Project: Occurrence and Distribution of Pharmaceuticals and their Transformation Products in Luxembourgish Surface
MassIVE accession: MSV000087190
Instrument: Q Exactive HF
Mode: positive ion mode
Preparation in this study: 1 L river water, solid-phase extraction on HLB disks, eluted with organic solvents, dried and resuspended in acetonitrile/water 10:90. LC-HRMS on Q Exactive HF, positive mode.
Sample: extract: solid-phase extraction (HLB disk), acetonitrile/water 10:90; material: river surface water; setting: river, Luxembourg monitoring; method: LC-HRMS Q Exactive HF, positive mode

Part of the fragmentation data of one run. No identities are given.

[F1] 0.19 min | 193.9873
strong (>30%): 96.9675 105.9345 135.0443 149.0601 161.9732 166.1228 176.1150
medium (5-30%): 132.9823

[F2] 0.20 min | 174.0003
strong (>30%): 160.0139
medium (5-30%): 116.9663 117.9662 130.9820 131.9535 131.9817 145.9971 159.0134 159.9850
weak (<5%): 132.0810 144.9976 157.9970

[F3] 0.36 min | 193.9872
strong (>30%): 84.1055 135.0442 165.9883 166.1224

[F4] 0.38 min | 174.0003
strong (>30%): 160.0138
medium (5-30%): 116.9663 130.9820 131.9535 131.9817 145.9970 159.0134 159.9850
weak (<5%): 117.9662 132.0810 144.9978 157.9981

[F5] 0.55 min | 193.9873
strong (>30%): 61.9358 62.9656 68.0856 86.0608 135.0443 149.0602 165.9872 166.0858 176.1079

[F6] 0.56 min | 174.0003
strong (>30%): 160.0140
medium (5-30%): 116.9664 130.9821 131.9535 131.9817 145.9970 159.0135 159.9851
weak (<5%): 117.9663 132.0809 144.9977 157.9970

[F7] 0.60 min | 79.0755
strong (>30%): 61.0109 63.9979
medium (5-30%): 62.0187
weak (<5%): 62.9901

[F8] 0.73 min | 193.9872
strong (>30%): 135.0445 149.0601 176.1519
medium (5-30%): 82.0761 84.0254 89.8620 98.0605 126.9929 134.1051 148.1207 154.9223

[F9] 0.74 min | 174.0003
strong (>30%): 160.0140
medium (5-30%): 116.9664 117.9663 130.9821 131.9536 131.9818 145.9970 159.0135 159.9851
weak (<5%): 132.0810 144.9977 157.9972

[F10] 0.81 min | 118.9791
strong (>30%): 91.0544
medium (5-30%): 90.9478 104.9635
weak (<5%): 56.9425 72.9372 79.0542 102.9478 117.0700

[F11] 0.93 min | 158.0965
strong (>30%): 158.0967
medium (5-30%): 115.9702 129.9859 144.0015 156.0015
weak (<5%): 57.0701 58.0653 79.9489 88.0758 95.0492 102.0916 111.9751 114.9711 125.9909 128.9863 130.9571 130.9820 140.0064 141.9859 143.0812 143.9653 153.9860

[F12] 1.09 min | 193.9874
strong (>30%): 58.0654 89.9403 91.9710 124.1126 125.9605 135.0443 148.1199 149.0600 161.9735 178.1312

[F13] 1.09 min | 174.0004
strong (>30%): 160.0140
medium (5-30%): 116.9664 117.9663 130.9820 131.9535 131.9817 145.9971 159.0134 159.9850
weak (<5%): 132.0811 144.9977 157.9982

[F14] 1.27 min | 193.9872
strong (>30%): 54.0762 67.9700 68.9130 73.0281 74.0692 86.9259 97.0076 97.9818 124.1123 135.0442 138.1280 149.0600 165.9872 166.1233 176.0709 176.1514

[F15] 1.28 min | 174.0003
strong (>30%): 160.0139
medium (5-30%): 116.9664 117.9663 130.9821 131.9535 131.9818 145.9971 159.0134 159.9850
weak (<5%): 132.0810 144.9978 157.9969

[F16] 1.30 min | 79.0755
strong (>30%): 61.0108 63.9979
medium (5-30%): 62.0187
weak (<5%): 62.9901

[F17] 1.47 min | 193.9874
strong (>30%): 58.0654 134.0964 135.0443 149.0599 152.1154 153.8797 166.1227 166.1308

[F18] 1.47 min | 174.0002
strong (>30%): 160.0139
medium (5-30%): 116.9663 117.9663 130.9820 131.9534 131.9817 145.9970 159.0134 159.9849
weak (<5%): 132.0810 144.9977 157.9969

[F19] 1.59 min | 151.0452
strong (>30%): 104.9635 122.9740
medium (5-30%): 72.9372 88.9685 90.9478 102.9478 118.9792 119.0190 136.9897 137.0296
weak (<5%): 56.9425 74.9529 86.9529 86.9928 101.0085 105.0033 106.9791 108.9584 120.9584

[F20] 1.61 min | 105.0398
strong (>30%): 72.9372 90.9479
medium (5-30%): 56.9425 86.9929 95.0493 102.9479
weak (<5%): 74.9529 79.0544 86.9530

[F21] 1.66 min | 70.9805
strong (>30%): 56.9651 70.9806
medium (5-30%): 54.0341
weak (<5%): 53.0025

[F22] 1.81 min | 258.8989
strong (>30%): 122.9247
medium (5-30%): 122.9831 171.1168 199.1121 227.1070
weak (<5%): 62.9819 143.0856 157.1014 205.9296

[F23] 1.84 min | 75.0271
strong (>30%): 57.0531
medium (5-30%): 75.0271

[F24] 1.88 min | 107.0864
strong (>30%): 60.0748 88.0696 89.0759
medium (5-30%): 59.0686 61.0811 87.0634 107.0863
weak (<5%): 88.0475 89.0537 91.0544

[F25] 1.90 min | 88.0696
strong (>30%): 60.0748 88.0697
weak (<5%): 70.0653

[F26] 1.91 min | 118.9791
strong (>30%): 91.0544
medium (5-30%): 73.0810
weak (<5%): 59.0686 79.0544 90.9479 104.9636 117.0701

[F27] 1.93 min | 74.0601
strong (>30%): 56.0498
medium (5-30%): 74.0602

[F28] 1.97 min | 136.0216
strong (>30%): 89.0730 90.0793 136.0218
medium (5-30%): 87.0634 88.0668 88.0697 89.0758 90.0600
weak (<5%): 74.0601 83.0605

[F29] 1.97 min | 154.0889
strong (>30%): 89.0731 90.0793 108.0899 136.0848
medium (5-30%): 87.0634 88.0668 88.0697 89.0759 95.0606 107.0867
weak (<5%): 84.0445 119.0732 122.0601 135.0779

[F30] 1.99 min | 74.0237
strong (>30%): 56.0498
weak (<5%): 74.0238

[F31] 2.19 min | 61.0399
strong (>30%): 61.0479
medium (5-30%): 61.0400 61.0417
weak (<5%): 61.0110 61.0843

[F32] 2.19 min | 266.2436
strong (>30%): 210.9483 224.9640
medium (5-30%): 118.0863 162.1123 206.9535 251.9743
weak (<5%): 92.0453 192.9380 221.9518 238.9802

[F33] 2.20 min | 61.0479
strong (>30%): 61.0480
medium (5-30%): 61.0400 61.0417
weak (<5%): 61.0110 61.0843

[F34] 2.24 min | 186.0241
strong (>30%): 144.9977 186.0242
medium (5-30%): 130.9821 153.9980 172.0085
weak (<5%): 88.0758 112.0759 116.9664 126.0917 126.9868 139.9824 144.0014 158.1045 159.0135 168.0133 168.1020 171.9220 171.9966

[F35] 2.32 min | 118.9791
strong (>30%): 91.0544
medium (5-30%): 90.9479 104.9635
weak (<5%): 56.9425 72.9372 79.0544 108.9584 117.0700

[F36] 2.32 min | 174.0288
strong (>30%): 160.0137
medium (5-30%): 116.9664 117.9664 130.9821 131.9535 131.9818 132.0810 145.9971 159.0134 159.9849
weak (<5%): 144.9976 157.9970 174.0297

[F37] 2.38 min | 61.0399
strong (>30%): 61.0400 61.0480
medium (5-30%): 61.0109 61.0287 61.0651 61.0844

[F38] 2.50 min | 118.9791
strong (>30%): 91.0544
medium (5-30%): 90.9479 104.9636
weak (<5%): 56.9426 72.9372 79.0545 108.9585 117.0702

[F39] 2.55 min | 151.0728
strong (>30%): 104.9635 122.9741 151.0729
medium (5-30%): 72.9372 84.0558 88.9686 90.9479 102.9479 108.9585 118.9792 136.9897
weak (<5%): 56.9425 57.0450 74.9529 86.9529 95.0857 106.9792 109.1015 120.9585 123.0805

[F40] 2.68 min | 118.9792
strong (>30%): 91.0544
medium (5-30%): 87.1000 90.9479 104.9635
weak (<5%): 56.9425 72.9373 79.0544 117.0701

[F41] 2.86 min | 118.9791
strong (>30%): 91.0544
medium (5-30%): 90.9478 104.9635
weak (<5%): 56.9425 72.9372 79.0543 117.0701

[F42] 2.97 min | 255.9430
strong (>30%): 181.9733 229.1342
medium (5-30%): 57.0701 108.9521 196.1199 196.1424 202.0621 210.0764 211.1592 214.2165 238.0704

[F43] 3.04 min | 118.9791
strong (>30%): 91.0544
medium (5-30%): 90.9479 104.9635
weak (<5%): 72.9373 79.0544 117.0701

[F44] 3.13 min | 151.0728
strong (>30%): 104.9636 122.9741 151.0730
medium (5-30%): 72.9372 84.0558 88.9686 90.9479 95.0857 102.9479 108.9585 118.9792 136.9898
weak (<5%): 56.9425 74.9529 81.0701 86.9529 105.0701 106.9793 109.1014 120.9585 123.0806 124.0953

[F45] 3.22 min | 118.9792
strong (>30%): 91.0545
medium (5-30%): 90.9480 104.9636
weak (<5%): 56.9425 72.9373 79.0544 102.9479 108.9586 117.0701

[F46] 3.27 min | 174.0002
strong (>30%): 160.0138
medium (5-30%): 116.9663 117.9663 130.9821 131.9535 131.9817 132.0810 145.9970 159.0134 159.9849
weak (<5%): 144.9977 157.9981

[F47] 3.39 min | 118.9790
strong (>30%): 91.0544
medium (5-30%): 90.9479 104.9635
weak (<5%): 56.9425 72.9372 79.0544 108.9585 117.0701

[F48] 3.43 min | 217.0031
strong (>30%): 155.0705 158.9979
medium (5-30%): 83.0492 83.0857 101.9638 111.0442 129.0549 157.9901 170.9980 172.9775 173.0811 176.0006 188.9249 190.9876 199.0969 202.9405 202.9879
weak (<5%): 55.0545 85.0649 87.0442 89.0234 170.9143

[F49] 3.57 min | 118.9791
strong (>30%): 91.0544
medium (5-30%): 90.9479 104.9635
weak (<5%): 56.9424 72.9372 79.0542 102.9480 108.9586 117.0700

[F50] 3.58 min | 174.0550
strong (>30%): 86.0965 160.0134 174.0552
medium (5-30%): 116.9663 159.0134 159.9848
weak (<5%): 117.9662 130.9820 131.9534 131.9817 145.9970 157.9978

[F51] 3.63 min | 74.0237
strong (>30%): 56.0498
medium (5-30%): 57.0702 74.0238
weak (<5%): 57.0338

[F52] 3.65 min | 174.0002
strong (>30%): 86.0966 160.0136
medium (5-30%): 116.9663 130.9821 131.9535 131.9818 145.9971 159.0135 159.9849
weak (<5%): 117.9663 132.0810 144.9977 157.9967

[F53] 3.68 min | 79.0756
strong (>30%): 61.0109 63.9979
medium (5-30%): 62.0187
weak (<5%): 62.9901

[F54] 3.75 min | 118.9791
strong (>30%): 91.0544
medium (5-30%): 90.9479 104.9636
weak (<5%): 56.9425 72.9373 79.0544 102.9478 108.9585 117.0699

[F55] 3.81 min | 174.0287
strong (>30%): 160.0137
medium (5-30%): 86.0966 116.9663 117.9662 130.9820 131.9534 131.9817 145.9970 157.9968 159.0134 159.9848
weak (<5%): 132.0809 144.9976 174.0285

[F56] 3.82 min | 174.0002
strong (>30%): 160.0137
medium (5-30%): 86.0965 116.9663 117.9662 130.9820 131.9534 131.9817 145.9969 159.0133 159.9849
weak (<5%): 132.0809 144.9977 157.9968

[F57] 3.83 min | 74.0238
strong (>30%): 56.0497
medium (5-30%): 57.0701 74.0238
weak (<5%): 57.0337

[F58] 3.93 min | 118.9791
strong (>30%): 91.0544
medium (5-30%): 72.9373 90.9479 104.9636
weak (<5%): 56.9425 79.0544 102.9477 108.9585 117.0701

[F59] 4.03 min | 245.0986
strong (>30%): 180.0633 182.0688
medium (5-30%): 181.0668 197.0899 198.0936 199.0957 245.1002

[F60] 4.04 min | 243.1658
strong (>30%): 180.0631
medium (5-30%): 197.0898
